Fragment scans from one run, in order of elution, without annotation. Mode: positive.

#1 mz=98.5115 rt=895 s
- s [over 33%]: 87.0028 96.0082
- m [8 to 33%]: 77.9991
- w [up to 8%]: 90.9490 95.0101

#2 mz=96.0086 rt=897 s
- s [over 33%]: 87.0035
- m [8 to 33%]: 77.9975 90.9480 96.0086
- w [up to 8%]: 78.9960 81.9340 82.9971 84.9384 86.0090 87.1180 88.0042 89.0035 89.9991 94.0134

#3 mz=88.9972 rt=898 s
- s [over 33%]: 87.0045
- m [8 to 33%]: 77.9976
- w [up to 8%]: 78.9965 81.0439 85.0040 86.0067

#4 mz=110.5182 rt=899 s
- s [over 33%]: 87.0024 96.0092 99.9476
- m [8 to 33%]: 76.9999 88.0022 90.9465 97.0086 100.9472
- w [up to 8%]: 75.9315 87.0628 88.9512 89.9339 95.0110 100.1317 101.9474

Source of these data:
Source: Citrus sinensis
MS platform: maXis 4G
Run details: extract: ethanol (100%); material: leaf
Title: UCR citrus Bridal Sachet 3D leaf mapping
